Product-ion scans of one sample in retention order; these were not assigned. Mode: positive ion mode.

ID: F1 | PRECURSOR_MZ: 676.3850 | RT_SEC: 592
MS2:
(133.0828 59)
(133.0886 42)
(155.0926 30)
(180.1045 45)
(199.1239 43)
(229.0444 32)
(237.1087 40)
(245.1463 46)
(247.1730 36)
(263.1600 43)
(265.1135 66)
(285.2281 41)
(292.1893 35)
(292.2016 32)
(294.1990 33)
(346.6860 50)
(368.1992 38)
(380.2580 40)
(407.2134 40)
(435.2767 74)
(437.2519 30)
(452.1880 47)
(453.1306 48)
(461.2474 75)
(502.3269 100)
(519.3201 40)
(535.2333 62)
(549.2901 46)
(578.4976 48)
(581.6249 58)
(605.4304 32)
(641.3392 80)
(646.4062 42)
(647.0209 39)
(659.4156 49)
(674.0038 39)

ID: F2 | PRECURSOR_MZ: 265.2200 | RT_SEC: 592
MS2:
(72.0811 13)
(81.0710 26)
(84.0976 9)
(86.0596 8)
(91.0547 24)
(94.0669 10)
(97.0653 10)
(98.9827 17)
(105.0689 8)
(109.1014 14)
(110.0630 9)
(121.0298 8)
(121.0989 25)
(122.0619 9)
(123.1196 14)
(124.1173 15)
(135.1210 10)
(136.0609 9)
(137.1341 9)
(146.1082 15)
(149.0235 100)
(153.0726 28)
(163.1524 16)
(165.9864 9)
(194.1558 12)
(208.0647 8)
(208.0800 10)
(222.1239 12)
(223.1405 12)
(223.9689 15)
(236.1101 13)
(236.1602 11)
(237.1530 29)
(248.1395 17)
(251.1277 14)
(251.1824 12)

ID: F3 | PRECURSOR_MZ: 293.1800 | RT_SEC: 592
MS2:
(79.0577 5)
(81.0386 4)
(81.0742 4)
(91.0548 18)
(93.0749 6)
(95.0441 8)
(95.0509 22)
(95.0858 7)
(105.0659 4)
(105.0792 3)
(119.0869 4)
(135.0917 4)
(137.0997 11)
(139.1208 4)
(141.0975 3)
(143.0947 3)
(150.0273 6)
(150.0620 3)
(151.1121 100)
(151.1204 25)
(152.1087 5)
(152.1171 8)
(152.1243 4)
(160.1268 5)
(163.1061 4)
(165.1301 5)
(166.0776 4)
(168.0852 8)
(179.1061 4)
(193.1001 4)
(199.0337 6)
(212.0670 4)
(223.1429 6)
(253.1673 4)
(254.2470 4)
(278.1580 4)

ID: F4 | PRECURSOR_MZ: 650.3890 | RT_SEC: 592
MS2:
(102.0630 12)
(121.0269 11)
(145.1273 24)
(152.1477 18)
(154.0922 12)
(163.1200 12)
(199.1275 29)
(255.1749 12)
(265.1000 16)
(277.2178 21)
(293.1812 15)
(308.8311 15)
(321.2611 12)
(339.1596 67)
(355.0903 11)
(371.9595 11)
(390.2136 17)
(401.3097 24)
(407.2120 12)
(421.1531 16)
(424.2051 10)
(431.1392 18)
(459.0834 11)
(475.9849 14)
(509.3854 100)
(510.3940 20)
(517.3344 15)
(547.2936 10)
(549.2603 11)
(553.2943 11)
(568.6831 12)
(583.7725 12)
(614.4145 10)
(620.9150 11)
(632.3771 18)
(633.2762 18)

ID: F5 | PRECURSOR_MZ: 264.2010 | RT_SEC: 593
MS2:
(79.0541 12)
(81.0387 10)
(81.0676 17)
(81.0761 15)
(83.0547 9)
(83.0813 11)
(91.0583 27)
(93.0643 10)
(94.0798 10)
(97.0985 16)
(107.0786 9)
(107.0882 56)
(112.0759 19)
(115.0489 14)
(120.0853 16)
(123.1220 38)
(147.0832 15)
(149.0206 100)
(152.1069 11)
(165.0177 12)
(181.1673 9)
(182.1553 50)
(193.1532 20)
(207.1005 13)
(208.1055 13)
(208.1241 10)
(209.1047 9)
(220.1721 13)
(221.1184 21)
(222.1397 12)
(234.1334 27)
(235.1354 48)
(236.1441 30)
(247.1660 12)
(248.1536 25)
(249.1549 16)

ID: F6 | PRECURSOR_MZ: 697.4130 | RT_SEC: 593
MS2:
(129.0931 11)
(183.9673 12)
(199.1583 11)
(218.0878 14)
(227.2054 15)
(231.0602 11)
(268.8825 13)
(277.2390 20)
(316.2348 14)
(339.1625 52)
(339.1737 16)
(341.1487 13)
(355.1331 19)
(370.1741 19)
(383.1654 12)
(391.1907 81)
(391.2060 22)
(391.2286 24)
(392.2032 37)
(401.2498 13)
(450.8973 12)
(461.7157 11)
(519.4069 14)
(545.4247 20)
(563.2325 11)
(570.4050 16)
(591.3412 19)
(655.3281 31)
(656.3211 71)
(656.3482 100)
(657.3096 21)
(657.3364 100)
(666.5499 11)
(667.9297 11)
(679.4073 19)
(680.3281 13)

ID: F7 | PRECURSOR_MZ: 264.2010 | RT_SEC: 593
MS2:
(79.0567 13)
(83.0848 12)
(91.0598 15)
(95.0872 12)
(97.1099 25)
(100.1137 8)
(107.0850 29)
(119.0838 17)
(119.0933 17)
(121.0285 34)
(121.1017 25)
(124.1176 13)
(135.1171 21)
(149.0209 100)
(149.0395 15)
(149.1332 11)
(182.1530 42)
(182.1637 15)
(193.1012 11)
(206.0927 12)
(207.0313 8)
(207.0654 18)
(207.1160 10)
(208.1129 22)
(210.1264 19)
(221.1194 13)
(221.1332 26)
(222.1892 16)
(223.9787 12)
(234.1363 12)
(235.1335 54)
(235.1435 32)
(236.1559 14)
(248.0629 9)
(248.1433 32)
(249.1234 16)

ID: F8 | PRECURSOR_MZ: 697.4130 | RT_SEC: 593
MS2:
(109.0662 8)
(111.0855 10)
(135.0927 9)
(175.1201 6)
(221.1922 6)
(227.2132 6)
(250.1460 8)
(265.1108 9)
(277.2341 5)
(277.2458 6)
(322.1739 7)
(339.1540 26)
(339.1687 29)
(340.1614 8)
(341.1498 14)
(357.1412 6)
(391.1921 68)
(392.2003 16)
(445.2704 12)
(517.1271 12)
(520.3153 6)
(541.7546 8)
(564.3682 6)
(574.4464 12)
(585.2949 8)
(601.3959 6)
(609.3509 6)
(651.3864 9)
(652.4163 12)
(652.9933 9)
(655.3025 9)
(656.3342 100)
(667.4012 9)
(679.4264 6)
(685.0586 6)
(697.4158 88)

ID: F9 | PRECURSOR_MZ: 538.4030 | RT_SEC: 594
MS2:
(89.0662 18)
(112.1277 21)
(121.0635 20)
(125.0681 41)
(133.1082 16)
(149.0198 18)
(149.0270 22)
(160.9187 26)
(169.0337 26)
(194.1325 21)
(209.1158 26)
(225.1127 17)
(225.1524 41)
(227.1159 14)
(233.1728 20)
(264.0584 32)
(293.2083 22)
(300.1676 14)
(315.1888 100)
(317.2847 34)
(363.1996 23)
(363.2109 16)
(391.1576 28)
(439.2561 23)
(440.3008 16)
(455.2871 17)
(457.2981 33)
(493.3328 21)
(497.3171 30)
(502.3703 17)
(520.4321 24)
(521.2737 29)

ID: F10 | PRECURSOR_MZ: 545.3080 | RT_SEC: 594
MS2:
(100.1156 58)
(144.0777 43)
(147.1228 33)
(175.1357 49)
(188.0758 31)
(229.0740 30)
(304.1575 33)
(332.2001 33)
(339.7512 30)
(340.1084 34)
(359.1905 39)
(377.2255 41)
(405.2321 82)
(409.2710 81)
(427.4050 42)
(430.2330 51)
(446.2751 57)
(450.2448 53)
(469.2921 100)
(476.2513 40)
(483.2646 43)
(486.2855 42)
(522.3025 34)

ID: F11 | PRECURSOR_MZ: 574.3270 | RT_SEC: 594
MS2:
(89.0586 32)
(114.0705 22)
(135.0790 29)
(144.0763 59)
(176.1088 22)
(177.1146 35)
(245.0468 24)
(265.1053 62)
(304.1877 39)
(304.2064 86)
(314.1386 28)
(335.2208 23)
(363.0681 22)
(407.1916 29)
(419.1378 23)
(509.7851 22)
(511.1596 26)
(519.3445 38)
(538.3315 35)
(556.2417 37)
(574.3290 100)

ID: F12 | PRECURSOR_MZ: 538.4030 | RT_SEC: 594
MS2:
(67.0580 13)
(136.1255 11)
(149.0294 15)
(177.1126 27)
(181.1277 14)
(224.2594 11)
(247.0576 43)
(249.1514 11)
(275.1242 12)
(282.3192 11)
(294.2091 16)
(295.2367 14)
(310.6994 13)
(315.1861 45)
(315.1973 100)
(316.1993 21)
(321.1216 13)
(333.2844 13)
(350.2030 18)
(363.2060 16)
(378.1373 14)
(389.2153 11)
(427.1156 14)
(434.4036 10)
(448.2776 16)
(476.4335 14)
(495.2632 14)
(496.3096 11)
(504.3803 16)
(508.3778 35)
(521.2296 11)
(521.2923 17)
(521.3121 12)

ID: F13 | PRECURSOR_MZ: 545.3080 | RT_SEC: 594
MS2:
(121.0681 39)
(123.1258 92)
(145.1041 40)
(185.1134 38)
(187.1057 31)
(211.1112 40)
(229.0661 31)
(232.1643 42)
(248.0627 33)
(265.1883 50)
(302.1505 31)
(317.2195 48)
(331.2023 60)
(345.2013 42)
(379.1911 64)
(391.2190 34)
(405.2249 82)
(405.2470 43)
(409.0174 39)
(409.2668 31)
(419.2061 33)
(429.2479 57)
(446.2468 37)
(463.1167 44)
(464.2182 81)
(466.2420 38)
(477.2656 100)
(477.8079 39)
(487.3181 51)
(506.3509 33)
(511.3199 40)
(521.3404 86)

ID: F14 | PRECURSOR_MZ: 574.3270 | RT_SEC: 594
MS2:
(99.0548 40)
(100.1179 56)
(111.1237 40)
(126.0693 49)
(133.0918 49)
(134.0966 61)
(166.0984 100)
(210.1138 64)
(233.1930 44)
(247.1741 59)
(280.1378 38)
(292.1944 56)
(316.2461 58)
(355.9794 38)
(378.1473 38)
(387.2009 44)
(407.2910 38)
(446.2012 37)
(455.3656 36)
(456.1342 46)
(473.2757 56)
(506.3678 40)
(530.4318 46)
(538.2930 60)
(542.3117 86)
(557.3569 50)
(557.4153 64)
(559.8216 38)
(560.2823 48)
(574.3256 79)

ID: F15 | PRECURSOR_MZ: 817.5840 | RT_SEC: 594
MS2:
(99.0833 9)
(115.0797 10)
(117.0925 100)
(117.1011 19)
(157.1241 30)
(161.1218 23)
(173.1219 9)
(175.1327 77)
(175.1416 21)
(215.1624 12)
(233.1762 51)
(233.1890 10)
(234.1843 10)
(235.1862 9)
(263.1602 12)
(291.2161 18)
(313.6957 7)
(315.0799 11)
(331.2564 12)
(369.2170 7)
(457.3794 10)
(463.3056 8)
(568.3236 8)
(575.3093 8)
(589.3210 8)
(599.9589 9)
(619.3015 7)
(655.3940 10)
(659.8885 8)
(682.2184 11)
(682.4106 8)
(719.4000 14)
(734.8370 8)
(753.3188 8)
(775.5103 8)
(792.7764 31)

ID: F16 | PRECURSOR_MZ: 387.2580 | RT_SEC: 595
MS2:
(59.0476 18)
(59.0509 14)
(74.0576 8)
(81.0369 9)
(104.0577 9)
(117.0859 29)
(120.9670 9)
(124.0771 14)
(135.1160 9)
(139.1203 13)
(151.0798 13)
(163.1111 9)
(167.0974 13)
(170.0780 12)
(194.1099 10)
(206.1111 12)
(217.0930 8)
(234.0917 8)
(234.1036 13)
(241.1596 12)
(249.1887 8)
(273.1572 8)
(279.2094 9)
(288.1218 9)
(304.3058 19)
(305.3057 100)
(305.8932 24)
(306.2967 9)
(327.0797 26)
(328.2671 13)
(334.2483 10)
(349.8383 9)
(369.1837 9)
(370.2403 28)
(371.2670 18)
(387.2531 16)

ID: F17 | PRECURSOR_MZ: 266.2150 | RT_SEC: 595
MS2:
(81.0718 11)
(98.9857 100)
(98.9912 42)
(110.0657 8)
(126.0618 11)
(138.1366 7)
(142.1649 9)
(150.0277 18)
(167.0934 9)
(171.1076 9)
(183.0949 7)
(193.1030 13)
(194.1512 14)
(194.1592 9)
(195.0864 13)
(196.1103 11)
(197.0993 21)
(206.0769 14)
(208.1729 10)
(209.0991 25)
(209.1265 18)
(211.1077 15)
(222.1280 16)
(223.1348 27)
(223.1483 13)
(224.1209 22)
(224.1370 9)
(225.1269 18)
(226.0722 7)
(227.0846 9)
(233.0873 8)
(236.1213 28)
(236.1425 19)
(237.1473 56)
(251.1655 10)
(264.0880 9)

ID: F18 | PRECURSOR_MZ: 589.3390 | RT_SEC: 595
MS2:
(89.0648 4)
(123.0845 4)
(136.0657 4)
(149.0988 4)
(155.0383 4)
(187.1075 6)
(188.0992 4)
(222.1509 4)
(233.2022 4)
(244.1841 8)
(253.1517 4)
(303.1912 5)
(308.1074 6)
(406.1661 4)
(418.3269 6)
(431.2848 5)
(431.7729 6)
(452.2649 4)
(464.2221 4)
(470.2700 4)
(473.8044 4)
(501.1114 4)
(517.8873 5)
(543.3135 7)
(553.3873 5)
(572.4612 4)
(581.8358 4)
(589.3414 100)

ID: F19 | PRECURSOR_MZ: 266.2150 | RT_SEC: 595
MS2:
(55.0558 12)
(95.0873 16)
(95.0927 20)
(98.9842 100)
(105.0714 12)
(107.0528 21)
(109.0971 17)
(109.1024 19)
(112.0802 31)
(121.0268 14)
(122.0649 12)
(136.0689 13)
(143.0487 12)
(145.0672 12)
(148.1096 17)
(155.0857 17)
(156.0932 25)
(158.1004 12)
(169.0718 17)
(174.1095 13)
(183.0806 21)
(184.1809 23)
(192.0969 61)
(197.0972 30)
(197.1308 17)
(209.1012 54)
(209.1245 21)
(210.1028 23)
(220.1365 25)
(224.1393 21)
(225.1308 50)
(237.1374 26)
(237.1520 31)
(248.1374 12)
(251.1705 45)
(252.1495 13)

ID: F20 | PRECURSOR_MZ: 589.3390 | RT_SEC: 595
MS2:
(89.0606 49)
(101.0607 57)
(127.0746 43)
(175.1568 76)
(195.1098 43)
(196.0650 87)
(231.0704 43)
(257.1385 43)
(276.1034 43)
(289.1723 40)
(320.1869 99)
(384.1721 53)
(406.1793 43)
(409.3609 54)
(411.2294 54)
(419.2653 41)
(431.2731 56)
(431.7777 59)
(436.3626 100)
(447.7765 46)
(491.2848 50)
(495.8699 41)
(511.3282 51)
(532.3643 43)
(541.8339 66)
(549.2747 76)
(571.3452 97)

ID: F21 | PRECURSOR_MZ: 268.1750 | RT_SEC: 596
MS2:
(102.0924 3)
(107.0861 6)
(110.1062 5)
(116.1061 10)
(136.0627 14)
(143.0509 5)
(149.0319 4)
(155.0792 4)
(156.0914 4)
(170.0957 4)
(171.1064 32)
(172.1163 6)
(182.0975 4)
(184.1089 12)
(184.1204 9)
(185.1189 7)
(196.1104 4)
(199.1337 7)
(210.1340 5)
(212.1356 3)
(224.1480 18)
(225.0611 4)
(226.1476 3)
(228.2336 100)
(238.1214 5)
(238.1656 4)
(239.0802 4)
(239.1687 4)

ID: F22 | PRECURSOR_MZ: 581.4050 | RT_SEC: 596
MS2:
(95.0896 27)
(99.0865 55)
(103.0451 16)
(113.0640 20)
(117.0891 35)
(117.1011 36)
(147.1036 17)
(157.1257 100)
(160.0793 20)
(193.1287 44)
(199.1331 19)
(307.2594 20)
(389.2274 23)
(392.3270 31)
(409.2802 16)
(417.7481 19)
(418.2495 16)
(425.2810 23)
(448.3010 16)
(455.2974 22)
(459.3183 22)
(466.3803 18)
(467.3258 23)
(481.2690 22)
(500.2881 24)
(503.3416 23)
(536.3812 17)

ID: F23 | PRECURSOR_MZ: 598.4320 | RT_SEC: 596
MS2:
(81.0702 24)
(89.0719 20)
(97.0646 24)
(99.0804 23)
(99.0867 26)
(115.0751 24)
(116.9983 19)
(117.0913 63)
(133.0933 53)
(157.1166 86)
(157.1255 100)
(158.1280 30)
(175.1384 22)
(185.0931 24)
(207.1095 33)
(215.1809 19)
(275.2514 23)
(324.3272 17)
(325.1241 20)
(339.2946 19)
(349.1787 17)
(352.2534 24)
(367.2353 22)
(378.2025 20)
(379.8558 19)
(381.1753 19)
(400.3286 16)
(415.2614 25)
(463.2713 18)
(483.9596 45)
(557.3123 39)
(581.3118 31)
(598.4389 33)

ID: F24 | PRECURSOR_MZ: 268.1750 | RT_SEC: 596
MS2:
(128.0653 5)
(136.0629 16)
(143.0814 5)
(152.0561 6)
(170.0956 15)
(171.1063 53)
(171.1186 13)
(182.1044 9)
(184.0889 9)
(184.1132 27)
(184.1267 16)
(185.1195 7)
(186.1938 8)
(196.1117 8)
(198.1375 14)
(199.1375 19)
(210.1239 6)
(210.1319 10)
(211.1358 10)
(213.1239 6)
(224.1407 5)
(226.1528 11)
(228.2267 31)
(228.2383 100)
(238.1529 5)
(239.1708 6)
(253.0880 6)
(268.1786 6)

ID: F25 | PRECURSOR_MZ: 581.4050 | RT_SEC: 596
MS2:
(81.0344 34)
(115.0760 98)
(120.0200 38)
(144.0745 49)
(145.0689 66)
(145.1029 40)
(155.0476 36)
(157.1267 100)
(186.1477 33)
(196.1055 30)
(237.0887 40)
(239.2058 36)
(245.2016 37)
(309.1436 66)
(313.2777 30)
(327.2106 36)
(330.6772 65)
(370.1875 50)
(409.2643 42)
(417.2596 58)
(417.7527 34)
(423.2745 55)
(424.0778 37)
(434.3157 46)
(472.9141 34)
(491.2435 33)
(521.3022 46)
(523.3251 36)
(545.3624 41)
(548.1877 41)
(563.3738 48)
(570.2903 50)

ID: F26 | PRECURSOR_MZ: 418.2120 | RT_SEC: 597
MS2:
(80.0506 3)
(82.0753 5)
(94.0657 5)
(107.0460 5)
(108.0429 100)
(108.0501 68)
(109.0513 19)
(109.0580 8)
(110.0628 29)
(120.0853 3)
(135.0787 28)
(135.0879 13)
(135.1157 4)
(162.1319 17)
(174.1296 97)
(175.1280 4)
(175.1406 3)
(176.1067 15)
(190.1223 100)
(190.1309 25)
(191.1295 40)
(192.1335 7)
(207.1143 3)
(214.1325 5)
(221.1122 3)
(231.1145 4)
(267.1567 3)
(307.2451 3)
(325.2382 4)
(377.1779 3)
(400.2807 3)

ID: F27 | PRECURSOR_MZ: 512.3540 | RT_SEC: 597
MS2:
(69.0718 27)
(83.0888 39)
(85.1083 60)
(86.1043 22)
(89.0602 37)
(89.0662 22)
(103.0393 86)
(103.0474 56)
(105.0682 38)
(105.0733 29)
(132.0905 19)
(133.0876 100)
(136.0471 22)
(147.0728 25)
(149.0197 22)
(154.0315 21)
(155.1822 27)
(198.1544 22)
(243.2298 25)
(243.2398 31)
(251.2095 26)
(268.2192 19)
(301.2436 21)
(332.0545 28)
(340.1834 23)
(387.2676 21)
(389.3270 41)
(390.1931 47)
(410.3590 22)
(430.1392 23)
(454.1359 26)
(457.2397 19)
(467.4510 31)
(469.3055 20)
(473.2491 20)
(494.1640 22)

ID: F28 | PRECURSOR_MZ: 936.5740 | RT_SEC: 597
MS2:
(105.0642 8)
(133.0852 3)
(133.0930 8)
(150.0995 3)
(177.1143 16)
(179.1359 3)
(187.1366 3)
(221.1347 5)
(225.1258 10)
(225.1367 5)
(226.1415 4)
(245.1449 3)
(251.1470 3)
(309.1920 4)
(311.1618 3)
(327.1819 7)
(417.2447 4)
(427.1776 3)
(505.2760 5)
(561.2787 3)
(621.3586 4)
(622.2256 6)
(773.7252 3)
(779.4115 4)
(785.3613 4)
(791.4495 3)
(797.0380 8)
(822.9031 3)
(828.8678 3)
(829.0699 3)
(871.3533 5)
(895.4379 5)
(919.5348 20)
(920.5436 10)
(920.5728 5)
(936.5700 100)

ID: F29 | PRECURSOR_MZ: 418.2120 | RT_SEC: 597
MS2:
(108.0455 100)
(109.0474 3)
(110.0608 20)
(135.0786 30)
(162.1256 13)
(163.1405 5)
(174.1290 60)
(175.1259 3)
(175.1438 11)
(176.1086 15)
(190.1200 45)
(190.1343 17)
(191.1317 30)
(197.1393 4)

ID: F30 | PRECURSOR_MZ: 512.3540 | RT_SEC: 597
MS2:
(71.0835 10)
(85.1000 19)
(89.0573 20)
(89.0651 17)
(103.0343 31)
(103.0400 100)
(103.0746 10)
(103.0820 8)
(104.0452 14)
(105.0692 43)
(111.1205 7)
(121.0851 7)
(133.0864 46)
(167.1193 9)
(178.1205 9)
(199.2092 19)
(207.1188 12)
(225.1255 9)
(239.1623 14)
(243.2234 12)
(257.2010 9)
(261.1488 8)
(266.1147 7)
(267.1181 10)
(341.1945 18)
(389.6621 10)
(405.1988 7)
(432.1281 12)
(436.2830 8)
(472.2959 8)
(473.2336 10)
(494.2435 11)
(494.3622 7)

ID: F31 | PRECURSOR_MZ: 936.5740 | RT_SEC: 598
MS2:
(89.0600 27)
(117.0811 23)
(133.0888 30)
(147.0762 30)
(149.0875 24)
(149.1023 38)
(177.1128 78)
(223.1079 25)
(225.1305 37)
(373.2257 38)
(417.2462 35)
(443.1930 23)
(533.2100 24)
(533.5698 38)
(547.2682 25)
(617.3930 34)
(688.3990 30)
(692.9197 29)
(699.1627 32)
(749.4971 24)
(764.7117 45)
(765.4630 47)
(773.3322 25)
(773.9014 28)
(774.3115 27)
(800.1478 26)
(818.1906 37)
(819.2953 30)
(863.0020 35)
(874.8293 59)
(874.9828 25)
(897.2968 27)
(902.6095 24)
(919.5243 40)
(919.5599 100)
(920.6819 33)

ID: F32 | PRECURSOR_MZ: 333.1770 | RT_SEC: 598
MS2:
(105.0693 4)
(128.0626 6)
(143.0857 100)
(144.0881 10)
(157.1023 24)
(171.0781 18)
(171.0877 14)
(171.1166 12)
(171.1249 5)
(172.0913 4)
(173.0972 3)
(181.1035 5)
(185.0975 5)
(213.1654 11)
(213.1748 4)
(241.1610 10)
(242.1620 4)

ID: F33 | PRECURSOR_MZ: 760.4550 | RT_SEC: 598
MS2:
(87.0438 4)
(105.0681 12)
(131.0683 6)
(131.0871 3)
(133.0864 41)
(133.1001 8)
(155.0658 3)
(175.0977 8)
(177.1101 11)
(217.1503 6)
(221.1446 11)
(223.1103 4)
(225.1369 13)
(245.0766 3)
(251.1449 8)
(265.1803 4)
(269.1573 4)
(309.1891 5)
(313.1864 10)
(353.2137 8)
(371.1634 5)
(372.1600 5)
(373.2170 22)
(374.2205 9)
(535.2997 6)
(589.3110 4)
(589.8001 6)
(589.8225 4)
(619.3964 3)
(639.3776 37)
(640.3984 4)
(719.3405 100)
(719.3930 5)
(720.3416 49)
(743.4506 37)
(744.4438 9)

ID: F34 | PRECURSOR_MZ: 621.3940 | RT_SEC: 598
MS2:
(80.0609 31)
(89.0599 17)
(100.1110 25)
(105.0692 37)
(133.0842 14)
(160.0837 15)
(171.1166 14)
(223.1268 13)
(340.1624 21)
(368.2470 18)
(397.0717 17)
(399.3338 21)
(430.2459 14)
(436.0904 16)
(450.2305 15)
(450.2975 15)
(455.5512 17)
(457.8707 21)
(481.3536 100)
(481.3659 44)
(505.2914 26)
(552.2369 16)
(553.2503 13)
(554.4138 14)
(570.3596 17)
(578.3659 18)
(580.3462 17)
(581.2905 17)
(595.7036 16)
(609.3634 21)

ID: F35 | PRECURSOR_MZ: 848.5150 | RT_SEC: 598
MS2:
(89.0638 7)
(101.0601 8)
(105.0653 4)
(105.0719 6)
(131.0806 5)
(133.0864 29)
(175.0952 5)
(177.1086 15)
(207.0643 3)
(209.1287 3)
(211.1364 3)
(221.1407 6)
(225.1191 5)
(225.1313 18)
(251.1382 3)
(265.1761 4)
(295.1649 5)
(309.1955 8)
(353.2222 5)
(357.2194 3)
(359.2445 3)
(373.2155 9)
(374.2173 4)
(456.1714 3)
(523.1871 4)
(540.2487 3)
(716.0381 3)
(722.5755 3)
(727.4388 5)
(728.4181 3)
(728.4464 3)
(831.4760 20)
(831.5055 42)
(832.4993 21)
(832.5246 6)
(848.5118 100)

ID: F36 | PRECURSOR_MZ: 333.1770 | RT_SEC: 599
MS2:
(105.0677 4)
(105.0771 4)
(119.0898 5)
(128.0603 6)
(143.0856 100)
(144.0859 6)
(157.1012 35)
(157.1113 5)
(171.0803 18)
(171.0918 7)
(171.1176 15)
(172.0836 9)
(181.1036 4)
(185.1002 4)
(213.1650 18)
(223.1437 6)
(223.1537 3)
(227.1452 3)
(241.1607 23)
(242.1583 4)
(273.1667 5)
(293.2641 3)

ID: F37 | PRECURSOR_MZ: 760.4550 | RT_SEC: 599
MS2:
(89.0597 7)
(101.0635 7)
(105.0678 18)
(105.0763 5)
(131.0863 7)
(133.0800 9)
(133.0885 28)
(177.1113 31)
(221.1348 5)
(221.1429 6)
(223.1211 7)
(225.1304 23)
(225.1382 7)
(253.1590 5)
(313.1784 6)
(373.2176 29)
(373.2353 5)
(589.3193 5)
(589.8105 6)
(639.3689 17)
(639.3960 7)
(640.3832 17)
(718.3609 5)
(719.3390 100)
(720.3413 52)
(721.3240 7)
(721.3926 7)
(725.5541 6)
(726.2729 6)
(737.5324 4)
(743.4169 15)
(743.4376 11)
(743.4625 13)
(743.4922 4)
(744.4341 13)
(744.4525 11)

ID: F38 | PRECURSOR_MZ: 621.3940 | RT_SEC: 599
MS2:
(105.0758 46)
(109.0644 51)
(157.0965 34)
(169.0901 36)
(179.1111 30)
(211.0799 32)
(252.1550 49)
(265.1012 39)
(323.2452 46)
(353.2120 56)
(355.2881 37)
(373.1876 42)
(391.2329 79)
(398.7575 32)
(418.0629 80)
(422.2466 43)
(437.2932 32)
(445.2036 47)
(459.8326 30)
(481.3630 100)
(482.2556 32)
(540.3323 70)
(545.7825 30)
(562.8188 35)
(582.3817 30)
(585.4850 32)
(586.4175 32)
(590.3084 43)
(592.8358 56)
(593.2848 46)

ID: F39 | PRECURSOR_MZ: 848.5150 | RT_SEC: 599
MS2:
(89.0613 6)
(101.0615 4)
(105.0704 6)
(117.0957 3)
(131.0682 3)
(133.0837 10)
(133.0911 10)
(133.1000 5)
(134.0991 3)
(149.0929 2)
(175.0982 4)
(177.1126 5)
(221.1393 3)
(225.1291 12)
(225.1463 3)
(265.1636 3)
(267.1476 2)
(269.1533 6)
(269.1752 3)
(271.1500 2)
(314.1845 3)
(329.1914 2)
(353.2222 4)
(373.2160 11)
(417.2487 2)
(441.2652 3)
(529.3714 3)
(530.3819 2)
(727.4326 17)
(728.4420 2)
(744.4720 3)
(831.4957 39)
(832.5041 16)
(833.4876 2)
(833.5049 3)
(848.5176 100)

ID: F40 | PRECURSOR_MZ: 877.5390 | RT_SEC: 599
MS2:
(206.0461 2)
(529.3651 56)
(530.3709 13)
(632.6562 2)
(690.9061 2)
(799.1844 2)
(877.5376 100)

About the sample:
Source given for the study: cover crops
Preparation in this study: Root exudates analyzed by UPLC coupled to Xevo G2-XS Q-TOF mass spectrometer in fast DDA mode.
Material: root exudate
Project: CoverCrop RootExudates LCMS/MS DDA
